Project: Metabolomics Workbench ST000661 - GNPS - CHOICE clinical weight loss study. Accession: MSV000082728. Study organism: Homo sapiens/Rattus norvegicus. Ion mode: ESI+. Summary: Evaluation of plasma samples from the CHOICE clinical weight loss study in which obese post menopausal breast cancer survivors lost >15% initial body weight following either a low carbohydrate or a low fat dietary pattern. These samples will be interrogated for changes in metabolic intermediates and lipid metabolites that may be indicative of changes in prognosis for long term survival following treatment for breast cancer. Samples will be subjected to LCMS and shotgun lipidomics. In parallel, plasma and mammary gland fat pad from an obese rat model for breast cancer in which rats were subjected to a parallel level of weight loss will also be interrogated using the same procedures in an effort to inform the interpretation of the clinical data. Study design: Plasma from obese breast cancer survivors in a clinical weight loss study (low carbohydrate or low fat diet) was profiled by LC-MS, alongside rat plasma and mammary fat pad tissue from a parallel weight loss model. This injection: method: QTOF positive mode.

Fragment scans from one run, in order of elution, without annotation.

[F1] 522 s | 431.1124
Peak m/z	RelativeIntensity
237.0842	1.000
195.0363	0.645
116.9687	0.193
431.1090	0.067
152.9918	0.035
134.9801	0.034

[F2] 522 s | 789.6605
Peak m/z	RelativeIntensity
789.6575	1.000
495.4414	0.293
589.4821	0.271
533.4193	0.261
277.2166	0.236
561.4487	0.168
184.0739	0.044
617.5117	0.041
505.3907	0.038
604.5344	0.038
179.1428	0.030
435.3463	0.018
151.1122	0.017
575.5061	0.014
185.0759	0.012
351.2562	0.011
604.5631	0.010
599.4941	0.009
665.5341	0.008
231.2130	0.008
295.2268	0.008
259.2047	0.008
787.1303	0.008
587.5953	0.007
241.1969	0.007
589.7121	0.006
135.1161	0.006

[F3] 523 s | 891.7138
Peak m/z	RelativeIntensity
891.7112	1.000
611.4669	0.162
597.4852	0.132
613.4807	0.126
592.4661	0.037
632.4915	0.032
591.4584	0.028
277.2162	0.028
184.0744	0.025
599.5012	0.024
564.5078	0.021
631.4974	0.018
179.1429	0.016
873.6917	0.014
563.5012	0.013
293.2110	0.011
275.2002	0.010
632.5134	0.010
337.2739	0.009
874.7183	0.009
888.8895	0.008
856.7218	0.008
351.2668	0.008
618.4821	0.008
601.5167	0.007
294.2162	0.007
575.5084	0.007
609.5281	0.006

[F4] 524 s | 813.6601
Peak m/z	RelativeIntensity
813.6673	1.000
531.4023	0.227
184.0735	0.118
533.4191	0.105
601.5178	0.082
628.5361	0.071
795.6533	0.068
557.4209	0.067
577.5173	0.046
264.2702	0.035
219.1398	0.014
811.0732	0.011
613.4844	0.010
627.5319	0.009
475.3812	0.007
529.3907	0.007
252.2722	0.007
513.3925	0.006
250.2519	0.006
699.5582	0.006
421.3708	0.006
341.3089	0.006
545.4868	0.006
549.4141	0.006
495.4310	0.006
795.7047	0.005
605.5371	0.005

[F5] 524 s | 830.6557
Peak m/z	RelativeIntensity
195.0363	1.000
184.0740	0.912
689.6436	0.833
813.6671	0.626
601.5193	0.391
531.4038	0.316
577.5172	0.288
557.4193	0.288
573.4876	0.159
533.4201	0.156
599.5051	0.145
519.4399	0.133
116.9679	0.086
575.4939	0.071
185.0747	0.069
795.6417	0.063
219.1392	0.063
645.5742	0.060
613.4824	0.058
602.5185	0.050
812.5450	0.047
603.5186	0.046
625.5233	0.044
533.4633	0.044
574.4052	0.042
825.6687	0.041
263.2361	0.040
547.4231	0.039

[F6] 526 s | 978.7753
Peak m/z	RelativeIntensity
978.7682	1.000
629.4739	0.144
681.5081	0.129
599.5019	0.120
651.5332	0.104
961.7495	0.101
631.4931	0.079
943.7347	0.077
679.4937	0.049
293.2115	0.047
601.5175	0.024
663.4978	0.020
925.7303	0.015
625.5229	0.013
960.7504	0.012
541.3871	0.011
315.2679	0.007
579.5280	0.006
337.2743	0.006
960.7878	0.006
313.2504	0.006
695.4719	0.006
975.6605	0.006
784.5776	0.006
613.4803	0.005
577.5187	0.005
581.4240	0.005
339.2901	0.005

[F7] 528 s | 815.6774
Peak m/z	RelativeIntensity
815.6830	1.000
615.4968	0.378
521.4556	0.249
533.4186	0.217
277.2162	0.165
184.0732	0.164
561.4489	0.038
587.4647	0.036
589.4841	0.030
559.4337	0.029
797.6867	0.011
151.1119	0.010
630.5505	0.009
691.5516	0.008

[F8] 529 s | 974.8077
Peak m/z	RelativeIntensity
974.8127	1.000
933.7122	0.164
939.7659	0.040
603.5310	0.035
615.5005	0.024
616.4982	0.024
629.5530	0.023
59.0638	0.022
921.7526	0.020
577.5163	0.018
657.5015	0.018
675.5203	0.016
957.7776	0.014
651.4543	0.014
604.5341	0.013
957.7511	0.011
683.5182	0.011
673.5014	0.010
677.5327	0.010
653.4656	0.010
623.5042	0.009
578.5201	0.009
774.6300	0.008
631.5031	0.008
605.5472	0.008
563.5381	0.008
659.5319	0.008
956.7875	0.008

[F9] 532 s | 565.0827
Peak m/z	RelativeIntensity
371.0540	1.000
195.0359	0.293
329.0074	0.145
565.0842	0.071
310.9974	0.064
268.9502	0.046
116.9689	0.038
353.0419	0.035

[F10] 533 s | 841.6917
Peak m/z	RelativeIntensity
841.6893	1.000
613.4819	0.716
561.4501	0.419
547.4712	0.385
277.2164	0.218
559.4330	0.019
615.4976	0.017
585.4491	0.017
151.1121	0.016

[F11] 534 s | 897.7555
Peak m/z	RelativeIntensity
897.7515	1.000
615.4963	0.277
603.5320	0.171
613.4799	0.138
879.7385	0.136
617.5114	0.084
277.2153	0.046
783.6473	0.033
773.6288	0.031
877.7257	0.013
595.4727	0.011
797.6653	0.011
597.4839	0.010
601.5160	0.010
894.8929	0.010
641.5139	0.009
599.5029	0.009
600.5032	0.009
491.3718	0.008
339.2893	0.008
351.2514	0.007
541.4592	0.006
499.3754	0.006

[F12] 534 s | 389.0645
Peak m/z	RelativeIntensity
195.0366	1.000
116.9689	0.342
371.0555	0.154
134.9794	0.047
389.0654	0.043
152.9897	0.026

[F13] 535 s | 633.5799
Peak m/z	RelativeIntensity
264.2692	1.000
265.2722	0.756
615.6266	0.330
282.2791	0.170
283.2831	0.117
252.2681	0.107
603.6240	0.090
253.2723	0.076
631.6281	0.039
369.3915	0.028
368.3880	0.027

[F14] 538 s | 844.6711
Peak m/z	RelativeIntensity
195.0364	1.000
827.7108	0.499
599.5026	0.236
184.0735	0.196
547.4706	0.185
616.4993	0.168
659.5984	0.145
548.4768	0.138
703.6621	0.125
549.4918	0.117
545.4574	0.095
564.4740	0.092
563.4658	0.084
571.4713	0.079
575.4957	0.074
615.4900	0.070
116.9686	0.065
573.4865	0.062
809.6740	0.062
261.2199	0.059
562.4498	0.041
842.0320	0.036
588.4677	0.036
550.4852	0.034
590.4918	0.034
826.7532	0.033
561.4429	0.031
601.5229	0.029

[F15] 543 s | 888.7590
Peak m/z	RelativeIntensity
853.7260	1.000
888.7598	0.503
597.4868	0.191
573.4865	0.149
575.5013	0.143
601.5178	0.112
591.4958	0.091
599.5020	0.085
589.4822	0.084
632.4939	0.067
835.7123	0.058
606.4825	0.040
871.7317	0.038
261.2207	0.036
578.5205	0.030
870.7363	0.030
631.4933	0.028
577.5167	0.027
571.4705	0.026

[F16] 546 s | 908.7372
Peak m/z	RelativeIntensity
873.7534	1.000
617.5129	0.985
579.5342	0.973
589.4829	0.915
749.6250	0.643
890.6987	0.268
855.7327	0.170
277.2170	0.115
577.5148	0.106
495.4037	0.083
628.4899	0.082
467.3701	0.081
891.7092	0.076
905.8214	0.071
790.6956	0.070
652.4673	0.070
599.5013	0.064
507.4040	0.063
333.2062	0.063
905.8840	0.062
561.4862	0.052
313.2744	0.048
616.5034	0.047
651.4606	0.046
890.7668	0.046
535.4367	0.046
591.4939	0.045
627.5087	0.045

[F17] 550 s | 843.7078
Peak m/z	RelativeIntensity
843.7070	1.000
615.4983	0.437
549.4867	0.324
561.4511	0.301
277.2166	0.216
587.4672	0.191
589.4829	0.147
551.5037	0.016
719.5762	0.014
184.0739	0.013
577.5164	0.012
563.4684	0.011
179.1433	0.010
547.4709	0.010
351.2544	0.010
151.1118	0.010
559.4305	0.009

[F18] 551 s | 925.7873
Peak m/z	RelativeIntensity
615.4968	1.000
907.7728	0.494
643.5311	0.437
613.4836	0.407
631.5629	0.396
601.5179	0.370
599.5021	0.249
908.7302	0.161
645.5437	0.126
277.2145	0.111
811.6869	0.100
600.5035	0.085
603.5165	0.075
641.5119	0.068
889.7289	0.066
614.5101	0.059
890.7129	0.056
629.5259	0.053
576.5141	0.053
577.5063	0.047
628.5302	0.047
519.4051	0.046
604.5438	0.046
617.5096	0.044
295.2308	0.043
641.4634	0.043
912.7443	0.040
643.4399	0.039

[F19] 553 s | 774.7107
Peak m/z	RelativeIntensity
477.3939	1.000
599.5024	0.647
757.6331	0.264
585.4911	0.049
479.4101	0.045
263.2380	0.040
491.4084	0.036
587.5029	0.033
475.3772	0.033
489.3939	0.031
756.5515	0.029
505.4246	0.027
571.4692	0.024
739.6177	0.023
503.4100	0.020

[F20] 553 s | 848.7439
Peak m/z	RelativeIntensity
848.7535	1.000
575.5013	0.612
831.7120	0.303
551.5020	0.174
589.4843	0.130
549.4862	0.086
537.4899	0.075
830.7271	0.064
603.5305	0.058
577.5174	0.049
663.6177	0.044
574.4904	0.043
277.2174	0.036
547.4681	0.023
551.4602	0.022
576.5013	0.022
561.4517	0.019
846.0469	0.018
549.4475	0.018
573.4875	0.018
599.4947	0.017
601.5279	0.017
592.4855	0.017
578.5223	0.016
535.4711	0.015
631.5219	0.015
617.5126	0.015
603.4991	0.014

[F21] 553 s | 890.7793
Peak m/z	RelativeIntensity
855.7426	1.000
890.7720	0.794
575.5021	0.484
599.5028	0.347
573.4875	0.254
601.5182	0.237
873.7443	0.174
577.5149	0.129
634.5103	0.099
591.4916	0.095
593.5044	0.084
603.5299	0.079
606.4803	0.072
592.4985	0.072
617.5078	0.067
590.4831	0.051
837.7305	0.049
602.5217	0.046
605.4764	0.041
580.5360	0.037
633.5054	0.035
589.4821	0.034
616.4999	0.032
261.2224	0.031
872.7485	0.030
576.5066	0.026
613.4808	0.025
293.2119	0.022

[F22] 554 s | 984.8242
Peak m/z	RelativeIntensity
984.8171	1.000
603.5317	0.202
949.7852	0.147
667.5276	0.103
931.7729	0.057
605.5453	0.038
585.4509	0.037
665.5136	0.033
601.5225	0.032
849.6890	0.029
669.5463	0.027
685.5367	0.026
967.7953	0.023
545.4132	0.022
966.8259	0.021
966.7898	0.018
879.7397	0.018
655.5633	0.017
682.5101	0.016
702.5668	0.016
657.5633	0.015
604.5424	0.014
339.2871	0.014
329.2466	0.013
505.3875	0.012
649.5313	0.011
559.4353	0.011
571.4312	0.011

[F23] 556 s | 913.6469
Peak m/z	RelativeIntensity
896.7404	1.000
616.5012	0.509
614.4865	0.500
602.5219	0.330
615.4982	0.309
613.4823	0.300
601.5184	0.198
277.2168	0.152
895.7376	0.088
600.5081	0.062
278.2199	0.060
878.7336	0.037
195.0353	0.035
599.5043	0.033

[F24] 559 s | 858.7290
Peak m/z	RelativeIntensity
599.5018	1.000
601.5178	0.199
616.5010	0.167
576.4697	0.148
575.4951	0.138
602.5144	0.131
564.5049	0.125
184.0745	0.101
840.7379	0.081
561.4542	0.078
841.6849	0.073
277.2166	0.071
615.4987	0.066
579.5192	0.054
578.5264	0.052
563.4979	0.051
576.5046	0.044
602.4833	0.038
278.2214	0.037
580.5293	0.036
590.4814	0.033
263.2331	0.032
573.4884	0.032
574.4827	0.031
840.7749	0.029
855.9800	0.029
585.4550	0.023
600.5031	0.022

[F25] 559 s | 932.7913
Peak m/z	RelativeIntensity
631.4915	1.000
932.7859	0.873
633.5067	0.792
605.5485	0.613
293.2111	0.249
915.7609	0.211
897.7503	0.156
659.5181	0.047
603.5333	0.045
632.4957	0.044
615.4937	0.040
881.7563	0.028
605.4735	0.026
604.5363	0.021
613.4817	0.020

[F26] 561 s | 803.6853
Peak m/z	RelativeIntensity
803.6809	1.000
785.5856	0.169
785.7513	0.090
184.0757	0.082
743.6255	0.059
59.0666	0.051
602.5127	0.048
786.6419	0.046
505.4124	0.042
769.5626	0.040
523.5189	0.038
522.5164	0.033
785.7321	0.029
503.4165	0.023
575.5046	0.020
504.4995	0.019
785.6221	0.017
265.2534	0.017
262.2604	0.017
604.5466	0.015
599.4867	0.015
577.5182	0.015
576.5150	0.015
523.4775	0.014
505.5155	0.014
504.4061	0.014
185.0801	0.011
59.0869	0.011

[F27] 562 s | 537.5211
Peak m/z	RelativeIntensity
537.5233	1.000
85.1058	0.033
57.0732	0.031
95.0893	0.024
141.1606	0.018
71.0868	0.018
367.2855	0.018
113.1340	0.016
99.1171	0.015
57.0384	0.015
381.2807	0.012
313.2857	0.011
169.2036	0.008

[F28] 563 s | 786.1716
Peak m/z	RelativeIntensity
265.2740	1.000
502.4998	0.638
184.0719	0.574
503.4989	0.511
264.2567	0.509
262.2598	0.277
502.4761	0.255
504.5072	0.192
262.2473	0.138
282.2665	0.096
266.2797	0.093

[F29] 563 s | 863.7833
Peak m/z	RelativeIntensity
846.7242	1.000
590.4850	0.663
589.4808	0.327
552.5059	0.242
277.2171	0.153
551.5025	0.134
618.5149	0.109
550.4908	0.097
278.2210	0.071
564.4699	0.069
576.5063	0.057
549.4889	0.045
563.4664	0.043
548.4742	0.042
828.7156	0.042
617.5106	0.040
845.7285	0.037
602.5172	0.034
566.4841	0.034
575.5027	0.033
562.4551	0.030
578.5243	0.024
547.4728	0.022

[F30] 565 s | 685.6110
Peak m/z	RelativeIntensity
685.6121	1.000
429.3719	0.592
177.0916	0.112
165.0915	0.057
191.1454	0.030
373.3112	0.030
401.3775	0.027
650.6117	0.024
131.0858	0.023
401.3370	0.021
149.0978	0.021
233.1523	0.020
359.2953	0.020
137.0970	0.019
205.1205	0.017
383.3671	0.016
163.0772	0.016
411.3615	0.015
303.2317	0.015
317.2454	0.014
289.2177	0.014
